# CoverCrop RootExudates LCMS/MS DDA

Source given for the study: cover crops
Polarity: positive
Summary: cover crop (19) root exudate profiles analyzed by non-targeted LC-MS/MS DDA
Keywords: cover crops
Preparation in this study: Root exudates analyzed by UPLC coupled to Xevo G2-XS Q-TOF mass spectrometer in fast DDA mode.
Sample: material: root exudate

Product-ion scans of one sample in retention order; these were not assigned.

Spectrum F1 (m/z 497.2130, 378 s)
{"mass_to_charge": [480.2460,451.2638,451.2148,451.1858,437.2636,413.2713,400.2527,393.1651,388.1438,365.1500,355.0897,319.1066,307.1452,277.0686,267.1201,265.0974,248.1076,239.0958,236.1597,211.1669,207.0740,207.0633,184.0367,158.0607,149.0318,149.0179,119.0810,112.1167],
 "rel": [38,27,38,28,32,100,42,31,34,35,33,27,25,34,30,28,31,49,28,31,40,87,25,25,65,41,22,22]}

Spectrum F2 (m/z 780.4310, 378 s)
{"mass_to_charge": [780.4395,767.2031,763.3461,763.3098,754.0297,735.3655,734.2807,727.2090,700.2142,697.2874,675.3481,666.0958,655.2437,643.6917,612.2725,589.2101,570.2382,537.3196,521.1913,518.2230,464.1601,443.1544,439.2304,425.7823,337.0428,281.1136,275.1665,231.1224],
 "rel": [100,1,1,1,1,1,1,1,1,1,1,1,1,1,1,1,2,1,1,1,1,1,1,1,1,1,2,1]}

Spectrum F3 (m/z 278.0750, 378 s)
{"mass_to_charge": [201.0467,159.0128],
 "rel": [100,6]}

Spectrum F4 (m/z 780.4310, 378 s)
{"mass_to_charge": [772.3277,763.4210,762.4499,761.4316,739.4067,699.9179,698.2999,666.8622,642.8564,620.9955,617.2330,601.6536,600.6370,587.9777,572.1550,563.8798,522.1729,481.1421,454.1302,444.1626,443.1520,377.0063,363.0356,358.2496,289.1064,263.1397,249.1305,221.1388],
 "rel": [73,61,37,37,40,71,51,53,37,34,51,41,34,36,37,37,81,40,63,33,39,33,37,100,41,49,43,34]}

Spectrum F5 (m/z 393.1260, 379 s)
{"mass_to_charge": [207.0784,207.0651,150.0289,149.0246,121.0265,111.0441],
 "rel": [8,50,5,100,8,5]}

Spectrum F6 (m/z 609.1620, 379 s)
{"mass_to_charge": [591.1861,568.8770,564.2066,563.1647,499.2237,439.2072,436.1365,435.1247,421.1092,416.3127,413.3484,404.1085,403.1059,403.0831,369.2017,319.1830,298.0842,265.2279,265.1129,254.1756,247.1037,247.0902,229.0790,229.0438,207.0759,184.1674,183.1846,149.0224],
 "rel": [14,10,20,22,11,15,14,62,10,13,14,10,100,16,11,11,19,14,17,12,11,15,35,13,14,13,19,20]}

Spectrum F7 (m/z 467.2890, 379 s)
{"mass_to_charge": [450.2685,422.3193,411.2506,408.1444,395.7209,389.1374,379.2283,376.2680,365.2449,363.1060,355.1778,341.1732,338.0878,279.1608,215.1833,205.1308,201.1750,201.1659,173.1379,173.0550,163.1463,159.1264,147.1226,145.1001,121.1039,107.0793,105.0703,97.0462],
 "rel": [53,42,46,35,38,32,34,35,43,46,35,47,38,33,52,53,52,100,47,35,31,32,35,63,38,36,53,30]}

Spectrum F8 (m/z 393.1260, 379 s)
{"mass_to_charge": [335.2190,335.1853,334.1068,275.0671,247.1055,238.1445,231.2287,219.1308,209.1124,208.0772,207.0677,189.0545,150.0306,149.0236,129.0723,121.0312,121.0257,111.0468],
 "rel": [4,4,5,6,4,5,4,4,4,5,42,13,9,100,6,9,4,5]}

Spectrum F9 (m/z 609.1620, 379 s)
{"mass_to_charge": [564.6639,563.1809,561.2863,493.1651,488.2693,441.0855,435.1281,433.3417,421.1474,403.1049,403.0906,391.9970,388.2221,385.2511,381.1149,291.0253,273.0943,269.1234,266.1120,265.1165,247.1060,227.1756,207.0654,196.1740,189.0594,157.0626,121.1084,114.0993],
 "rel": [12,14,13,22,12,12,31,10,12,100,29,10,24,16,13,12,15,65,23,16,25,15,19,13,20,17,13,13]}

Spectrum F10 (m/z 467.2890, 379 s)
{"mass_to_charge": [431.3051,421.3231,421.3023,386.1663,369.1797,363.1743,333.1917,329.2269,309.1935,302.1597,283.0919,255.2089,245.1550,215.1784,210.1513,203.1852,201.1610,189.1676,187.1487,175.1436,173.1411,173.1289,168.0891,159.1186,159.1115,145.1028,121.1012,109.1031],
 "rel": [41,40,55,30,26,28,28,63,30,38,31,30,45,87,28,56,100,34,42,32,49,62,34,55,28,28,83,65]}

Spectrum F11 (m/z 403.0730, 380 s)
{"mass_to_charge": [375.0966,368.2094,359.2437,322.2097,322.1602,322.1388,322.1231,321.1335,321.1200,304.1862,303.2021,299.0872,290.1577,279.2041,271.1413,265.2472,262.1391,244.0876,228.1497,207.0636,206.0870,179.0391,160.9959,160.0311,157.1045,149.0257,141.0569,112.1173],
 "rel": [19,18,28,39,19,35,20,100,97,28,23,26,32,18,22,21,17,17,34,40,20,41,21,16,19,53,20,21]}

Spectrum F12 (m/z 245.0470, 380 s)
{"mass_to_charge": [231.1121,231.1010,230.0714,229.1215,227.1275,226.0897,214.0794,212.1543,175.0907,174.1253,167.0795,167.0447,162.0877,160.9941,148.0462,142.0757,139.0412,132.0963,123.1048,123.0105,117.0735,117.0529,109.0920,107.0496,105.0306,101.0272,91.0644,56.9660],
 "rel": [60,33,77,36,37,31,34,89,34,36,77,100,31,30,34,29,40,57,34,33,74,37,64,29,57,40,34,39]}

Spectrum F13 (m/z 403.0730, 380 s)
{"mass_to_charge": [385.2020,365.2144,363.1196,354.1743,349.1815,330.0979,322.1337,321.1419,321.1249,261.0556,249.1165,239.0493,232.1204,223.1021,219.1034,208.0657,207.0696,203.0857,180.1055,177.0724,172.0171,169.1064,149.1370,149.0287,136.0487,122.0706,103.0740,98.0328],
 "rel": [21,7,9,12,8,8,7,32,100,8,11,8,22,8,8,9,7,21,7,7,6,9,10,24,9,7,7,9]}

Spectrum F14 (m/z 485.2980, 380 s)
{"mass_to_charge": [468.2682,467.2431,450.2139,445.0775,439.0359,427.0023,417.3274,410.1237,391.0766,386.2356,351.2511,338.1593,337.1637,335.2432,328.0791,291.1256,279.1474,261.1605,254.1877,189.0515,161.1265,149.0239,140.0794,137.0958,111.0838,100.1098,100.0166,87.0422],
 "rel": [11,12,21,11,14,15,13,14,13,20,15,20,100,12,11,11,15,20,12,16,17,15,15,15,16,11,12,15]}

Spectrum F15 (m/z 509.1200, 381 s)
{"mass_to_charge": [468.0284,452.1084,433.1784,428.0140,427.0105,424.0264,423.0214,423.0011,413.0925,412.6876,383.0141,378.0223,370.9795,369.9882,369.9758,368.9724,364.9722,363.2319,348.2215,326.0076,324.9837,265.1070,259.1399,213.0975,207.0754,189.0542,181.0972,149.0217],
 "rel": [8,6,6,9,30,6,8,7,6,5,8,9,11,9,9,100,10,8,10,7,12,8,8,7,6,8,6,7]}

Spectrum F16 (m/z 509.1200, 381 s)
{"mass_to_charge": [429.0133,428.0203,427.0100,424.0290,408.9918,392.1522,384.0226,383.0210,379.0242,378.0321,370.9735,369.9821,369.9648,368.9695,364.9774,355.0315,354.0211,349.1653,337.9870,326.9820,324.9893,324.9800,280.9983,273.0991,265.1106,189.0624,149.0218,141.1423],
 "rel": [5,5,28,4,5,5,7,11,6,4,17,20,11,100,11,5,4,6,4,7,5,5,7,4,7,4,6,6]}

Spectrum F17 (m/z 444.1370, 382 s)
{"mass_to_charge": [419.2359,346.0749,346.0596,345.0755,345.0584,317.1888,307.1768,301.0417,297.1433,289.1834,278.1365,274.0882,274.0746,273.0768,256.1640,247.0513,229.0494,211.1666,207.0697,206.1271,191.0918,179.0301,171.0159,170.9996,155.1031,152.1184,152.1133,132.0775],
 "rel": [5,16,8,21,100,5,5,6,6,6,33,5,5,61,7,16,9,12,20,8,5,5,13,7,6,5,10,7]}

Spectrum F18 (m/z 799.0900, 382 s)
{"mass_to_charge": [799.0962,782.1051,782.0768,781.0817,633.0676,575.0262,427.0137,208.0679,207.0648,149.0234],
 "rel": [74,9,5,43,14,6,17,9,100,13]}

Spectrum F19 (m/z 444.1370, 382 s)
{"mass_to_charge": [427.2092,426.2247,403.2105,385.8577,384.2953,363.1791,359.2204,345.0777,345.0608,288.1702,278.1454,278.1367,278.1209,274.1806,273.0900,273.0741,266.1036,257.1665,247.0708,229.1461,225.0593,220.0891,200.1949,189.0529,145.1059,141.0797,122.0958,99.0495],
 "rel": [21,13,8,8,8,20,10,19,100,10,45,22,8,11,11,53,10,11,21,8,11,11,8,10,12,15,8,10]}

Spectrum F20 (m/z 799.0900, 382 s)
{"mass_to_charge": [799.0970,782.1151,782.0809,781.0850,633.0696,575.0296,427.0133,208.0775,208.0697,207.0647,149.0291,149.0194],
 "rel": [52,4,8,37,15,5,15,5,8,100,6,4]}

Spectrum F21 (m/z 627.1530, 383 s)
{"mass_to_charge": [619.2380,609.1801,609.1537,591.3317,584.3907,584.1635,577.8231,570.1282,557.2540,512.2188,511.1628,479.1544,471.1576,453.1273,404.1075,403.1001,375.0907,363.0629,332.1866,266.1142,265.1168,265.1054,230.0654,207.0768,207.0656,149.0280,149.0157,129.0816],
 "rel": [7,7,8,9,8,8,7,6,8,7,16,10,11,8,8,57,9,8,7,10,32,100,6,29,27,26,8,15]}

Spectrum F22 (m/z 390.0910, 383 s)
{"mass_to_charge": [355.0829,297.0391,207.0654,150.0300,149.0233],
 "rel": [8,24,56,5,100]}

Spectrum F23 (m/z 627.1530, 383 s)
{"mass_to_charge": [609.3063,609.1628,560.2510,552.2172,511.1555,479.2931,479.1526,471.1716,453.1220,421.1107,414.1838,409.2522,403.1008,397.1289,384.1824,379.1851,376.1118,375.1072,363.0854,363.0684,325.2254,305.1024,274.1445,266.2860,266.1115,265.1082,247.0647,207.0650],
 "rel": [7,9,5,7,6,8,8,9,15,7,8,7,44,5,4,5,5,11,7,11,5,6,6,5,9,100,10,28]}

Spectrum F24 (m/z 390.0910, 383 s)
{"mass_to_charge": [345.1610,308.1435,297.0445,244.1064,209.0663,207.0660,207.0564,189.0690,179.0814,149.0235,133.1036],
 "rel": [4,5,23,4,8,18,5,5,12,100,5]}

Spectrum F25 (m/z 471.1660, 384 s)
{"mass_to_charge": [389.1639,305.0987,302.0968,283.1019,283.0837,277.0713,266.1128,265.1080,247.0926,237.1589,228.0531,227.0672,227.0589,207.0773,207.0646,189.0561,150.0294,149.0303,149.0220,140.0838,104.0473,87.0493],
 "rel": [6,5,4,8,19,6,16,100,4,5,7,12,11,16,69,4,4,12,21,7,4,4]}

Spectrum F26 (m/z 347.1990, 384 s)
{"mass_to_charge": [333.1581,306.1648,256.2305,247.1953,231.1334,231.1246,230.1292,230.1183,220.9902,207.0752,185.0581,185.0474,166.0516,164.0707,149.0423,148.0459,148.0370,133.0282,119.0856,105.0346,81.0736],
 "rel": [4,4,9,6,4,16,30,100,4,6,8,6,5,4,8,16,33,8,7,6,4]}

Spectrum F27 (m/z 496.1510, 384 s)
{"mass_to_charge": [397.0619,390.1786,381.0640,361.1772,337.1955,331.2378,291.0881,287.0988,273.0874,270.0963,268.1240,268.1104,267.1132,266.1189,265.1109,251.1026,251.0902,235.1002,208.0808,208.0693,207.0715,207.0653,199.0355,194.1196,193.0406,183.1908,149.0237,100.1142],
 "rel": [10,9,9,11,10,9,14,19,13,10,49,31,77,28,47,18,100,9,12,10,10,27,10,9,27,14,59,9]}

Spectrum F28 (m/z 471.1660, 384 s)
{"mass_to_charge": [283.0893,266.1181,265.1077,247.0921,208.0722,207.0661,189.0553,171.0703,150.0279,149.0339,149.0260],
 "rel": [6,4,100,6,5,59,10,7,4,11,29]}

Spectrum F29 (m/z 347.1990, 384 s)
{"mass_to_charge": [277.2163,266.0547,265.1105,231.1272,230.1208,220.1374,220.1273,207.0662,186.0516,185.0461,169.1062,166.0573,166.0502,165.0574,149.0408,148.0403,134.0355,133.0240,129.0749,127.0022,117.0682,112.0524,99.0108,98.0984],
 "rel": [6,4,5,5,100,13,8,5,4,10,4,9,10,4,9,46,4,4,5,5,5,5,7,4]}

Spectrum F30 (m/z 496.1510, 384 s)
{"mass_to_charge": [482.2650,456.1680,437.1306,436.3177,398.2790,369.1143,314.8538,281.1795,273.0660,268.1151,267.1133,266.1183,266.1085,265.1107,251.0934,247.0611,236.9644,232.0750,229.0710,229.0474,209.0784,208.0737,207.0637,193.0495,190.0654,149.0225,133.1021,123.0892],
 "rel": [7,7,7,8,7,8,8,10,11,28,28,18,57,83,100,14,7,13,7,7,11,8,10,17,14,49,7,6]}

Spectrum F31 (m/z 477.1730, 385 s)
{"mass_to_charge": [468.2540,461.1804,459.2100,437.2213,437.1726,430.2880,377.2595,344.1569,339.1418,337.0224,322.0997,320.2891,282.1417,266.1176,266.1046,265.1111,265.0993,258.0879,252.1720,245.0448,245.0365,213.0919,208.0697,207.0676,149.0260,133.0899,119.0895,100.1227],
 "rel": [8,9,13,9,7,7,8,7,7,13,7,7,16,28,10,100,77,8,18,11,13,11,7,46,15,7,7,10]}

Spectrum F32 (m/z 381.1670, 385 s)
{"mass_to_charge": [363.2191,335.2412,321.2546,300.1801,277.1293,264.2011,245.1660,241.1165,241.0998,231.1187,217.1019,216.0999,208.0711,207.0624,206.1050,205.1012,200.0856,189.0513,187.0640,167.1336,166.1199,150.0294,149.0246,133.0267,121.0238,100.0807,99.0123,79.0573],
 "rel": [11,13,14,9,14,11,9,10,15,18,26,10,11,12,9,57,10,20,11,11,9,20,100,10,11,11,19,9]}

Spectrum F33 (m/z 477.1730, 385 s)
{"mass_to_charge": [433.1615,401.0903,395.0880,389.2474,374.1601,373.2184,358.1668,341.1497,303.7428,303.0854,266.1125,265.1080,245.0411,214.0756,213.0985,208.0696,207.0782,207.0665,194.1137,193.0580,161.0578],
 "rel": [8,4,5,8,7,6,5,4,4,7,8,100,4,6,24,8,5,21,5,6,5]}

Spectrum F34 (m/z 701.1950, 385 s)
{"mass_to_charge": [684.2859,683.2610,667.2741,666.3478,639.3415,627.5623,619.6930,585.8012,542.2496,528.1523,524.2987,517.0297,510.1319,500.1545,496.1826,477.1439,456.0981,392.2869,377.1131,369.1771,355.2213,347.0925,327.1179,322.1241,252.1089,207.0754,142.0524,126.0967],
 "rel": [45,49,34,37,63,55,33,33,29,31,31,40,46,39,100,33,40,31,66,43,31,29,43,28,28,74,51,73]}

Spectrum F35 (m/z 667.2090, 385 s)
{"mass_to_charge": [649.3425,621.5568,617.3837,580.7933,566.2491,565.3055,546.1692,461.1511,461.1363,451.7494,424.1860,421.1139,421.0997,375.2030,355.0785,272.1721,269.0959,240.1649,229.0719,229.0590,229.0487,227.1502,207.1032,207.0751,207.0651,171.0694,149.0233,139.0439],
 "rel": [34,16,18,19,15,17,14,26,21,19,14,25,37,23,17,15,17,31,33,43,100,24,14,35,23,19,37,17]}

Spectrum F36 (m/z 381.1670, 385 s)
{"mass_to_charge": [381.1665,364.2751,363.3160,340.1947,321.2596,317.1655,283.3261,245.1010,231.1187,207.0658,205.1633,205.1081,205.0973,189.0548,167.1216,163.1195,158.0680,157.0651,157.0440,149.0227,133.0341,129.0721,129.0394,121.0272,105.0767,105.0332,99.0070,77.0417],
 "rel": [20,29,14,22,16,16,18,20,53,38,19,50,28,46,16,19,16,33,17,100,14,14,14,15,15,38,16,20]}

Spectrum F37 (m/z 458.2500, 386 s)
{"mass_to_charge": [458.2461,441.2321,404.1061,376.2114,312.2202,273.2137,251.0968,247.0665,243.2256,238.1828,231.1295,223.0555,213.1221,213.1081,210.1613,210.1466,203.0907,193.0518,182.1542,178.1308,157.0922,156.0994,149.0239,139.0959,138.0910,128.0620,110.0988,100.0800],
 "rel": [11,7,9,7,20,11,7,7,7,35,11,7,7,9,15,85,12,15,11,7,10,26,9,15,100,7,7,10]}

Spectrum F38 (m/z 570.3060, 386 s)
{"mass_to_charge": [541.2967,529.2472,477.2802,467.1483,442.2167,413.1254,410.0416,366.0016,356.0822,353.1577,340.0992,330.1244,318.1535,318.1334,303.1232,293.1473,275.0821,239.1468,229.0473,207.0718,207.0611,196.1727,188.1059,184.1298,144.0799,133.0922,129.0616,87.0450],
 "rel": [10,16,18,12,14,100,11,18,11,9,12,9,9,9,12,9,8,10,9,12,12,9,12,8,18,11,11,11]}

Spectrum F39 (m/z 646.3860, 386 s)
{"mass_to_charge": [641.0026,638.1394,629.3968,611.3681,558.0632,525.0716,483.2121,445.1392,439.0555,422.1230,391.2444,355.1770,350.1691,275.1960,249.1323,245.1884,229.1437,221.1388,207.0739,161.0900,157.1254,133.0832,117.0566,99.0834,99.0505,99.0435,87.0407,73.0348],
 "rel": [25,15,15,14,25,22,21,15,13,14,27,18,14,13,25,17,17,16,20,13,19,19,18,25,43,100,15,20]}

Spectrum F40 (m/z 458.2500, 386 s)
{"mass_to_charge": [440.2756,377.1784,376.1627,322.1573,312.2171,265.1069,263.1091,262.1169,256.1082,247.0553,238.1828,231.1372,213.1086,210.1623,210.1456,207.0716,205.0585,203.0988,182.1499,174.1190,139.1020,138.0904,128.0810,128.0722,125.0944,111.0495,110.0648,99.0442],
 "rel": [29,12,13,13,22,22,17,15,15,13,26,19,26,15,43,12,18,36,20,23,38,100,16,32,15,19,15,13]}

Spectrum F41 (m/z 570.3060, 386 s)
{"mass_to_charge": [570.3007,517.2214,510.1229,507.1806,488.2949,449.2342,425.1463,414.1312,414.1155,413.1362,413.1189,409.0193,386.7861,355.0779,346.0642,326.1555,309.6670,265.1071,230.1132,220.1421,207.0682,193.0184,191.8651,167.0935,149.0229,144.0771,133.0920,115.9591],
 "rel": [86,23,38,18,17,18,17,96,39,100,99,18,17,29,22,16,19,52,19,34,50,32,43,16,20,15,21,18]}

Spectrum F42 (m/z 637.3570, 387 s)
{"mass_to_charge": [621.4037,619.3059,619.2031,613.3537,598.5557,572.1522,569.3136,562.2947,551.0192,510.3540,501.2087,493.0767,479.2329,467.5207,424.3230,423.1630,420.7353,375.2093,305.1702,289.0132,262.1302,261.0984,244.1571,237.0852,221.1173,216.1335,150.1366,146.1008],
 "rel": [57,49,50,39,39,51,49,51,42,42,49,36,37,89,39,100,61,36,64,50,53,43,45,38,38,39,45,55]}

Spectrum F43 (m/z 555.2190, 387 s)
{"mass_to_charge": [537.1904,515.1252,491.2345,483.7814,447.2345,418.9991,415.0162,409.2026,409.1887,395.1712,381.1512,347.8890,337.1387,318.1645,295.0098,265.1133,265.1018,254.0822,229.0636,229.0493,229.0413,207.0710,207.0589,171.0982,149.0329,149.0236,115.0801,104.1106],
 "rel": [21,23,12,13,20,20,25,15,60,28,100,16,12,21,12,27,41,16,12,28,15,43,18,12,14,23,17,17]}

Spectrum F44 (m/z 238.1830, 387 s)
{"mass_to_charge": [223.1322,222.1374,208.1087,195.1041,183.1049,156.1497,156.1399,144.0831,140.1183,139.1123,138.1042,114.1354,114.1280,111.1192,106.0827,101.0786,100.0785,100.0735,97.1024,97.0645,96.0931,95.0874,93.0702,83.0899,83.0546,81.0735,77.0332,69.0676],
 "rel": [46,77,30,27,22,22,35,23,23,53,32,26,61,44,28,27,39,29,42,100,43,23,54,54,24,26,22,43]}

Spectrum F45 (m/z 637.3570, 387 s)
{"mass_to_charge": [620.3146,619.2678,614.8225,596.0919,595.1266,576.3032,559.5331,559.3049,552.1555,549.3160,493.3472,442.1497,396.2124,377.2610,355.1583,340.7653,274.0952,241.0599,237.0778,233.7875,229.0413,213.1758,207.0672,197.0949,193.0518,133.0883,131.0817,112.1113],
 "rel": [75,54,57,54,66,62,68,80,80,59,70,48,54,61,64,100,50,55,48,55,77,82,80,61,73,68,48,82]}

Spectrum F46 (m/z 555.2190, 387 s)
{"mass_to_charge": [538.1658,537.2415,535.2356,501.2132,492.7976,492.2342,473.1475,451.0999,422.0757,409.1957,409.1781,398.1251,381.1592,381.1252,375.0394,367.1477,328.1564,305.1143,301.0685,251.1026,215.1432,215.0972,209.0728,207.0706,189.0580,157.0513,149.0557,114.0933],
 "rel": [25,28,30,26,25,27,23,25,22,100,38,35,23,41,37,30,22,40,29,38,58,28,30,88,58,24,22,25]}

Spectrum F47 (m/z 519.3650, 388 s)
{"mass_to_charge": [510.2442,496.7694,479.1800,475.2014,458.2772,443.1506,421.3549,374.1898,342.1905,308.1906,300.1548,279.1255,265.1165,265.1042,264.0748,257.0196,255.1589,229.1023,224.0752,203.1578,199.0944,191.0729,186.0677,179.0662,177.1408,115.1030,99.0173,98.1010],
 "rel": [25,29,40,36,31,50,42,27,42,34,36,37,82,67,28,33,27,31,29,36,31,58,31,28,100,57,50,39]}

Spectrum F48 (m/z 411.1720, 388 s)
{"mass_to_charge": [394.3484,394.3280,393.1457,384.7346,370.1655,368.2060,348.2416,330.2284,330.2106,305.1258,295.2262,294.2457,292.0905,291.0811,283.0766,241.1109,241.0995,223.1386,222.0785,219.1600,211.1091,211.0941,195.0986,190.0063,189.0650,149.0348,114.0786,114.0564],
 "rel": [10,9,8,7,8,7,7,8,8,9,8,9,8,10,8,15,8,9,8,8,25,100,28,7,14,13,7,7]}

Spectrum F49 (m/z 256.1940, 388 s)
{"mass_to_charge": [240.1742,238.2193,226.1602,212.2099,209.1235,190.0096,187.1162,171.0807,168.1004,168.0907,159.1236,153.0714,142.1200,139.1173,139.1103,129.0669,125.0607,121.1016,115.0556,110.1008,105.0432,97.1042,97.0937,96.0778,93.0699,91.0579,83.0879,69.0713],
 "rel": [55,83,21,30,20,22,26,27,29,30,29,27,23,36,57,21,30,21,32,36,20,20,60,20,46,100,35,29]}

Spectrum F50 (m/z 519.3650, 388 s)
{"mass_to_charge": [501.3345,497.2378,475.2602,442.2264,437.7224,433.0202,419.0943,385.2163,375.1090,357.3084,356.1448,349.2027,295.1224,285.1860,282.1057,279.1423,265.1090,249.0508,233.1108,229.0530,227.1426,169.0474,149.0678,149.0226,135.0131,121.0383,114.0936,112.1143],
 "rel": [50,44,30,33,41,31,39,50,50,38,30,40,35,51,45,82,37,32,51,100,34,41,42,56,30,30,29,50]}

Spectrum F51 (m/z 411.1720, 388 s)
{"mass_to_charge": [411.1698,394.1983,371.1999,371.1876,371.1354,338.2075,334.1608,297.0343,295.2281,291.0947,291.0829,289.1848,284.0900,271.1600,264.1955,241.1073,233.1367,212.1042,211.0984,207.0758,196.0076,195.1027,193.0735,189.0638,169.0427,149.0248,118.9800,84.0853],
 "rel": [15,7,9,9,7,7,7,16,10,7,10,7,7,7,10,22,7,8,100,7,6,24,6,8,16,27,8,23]}
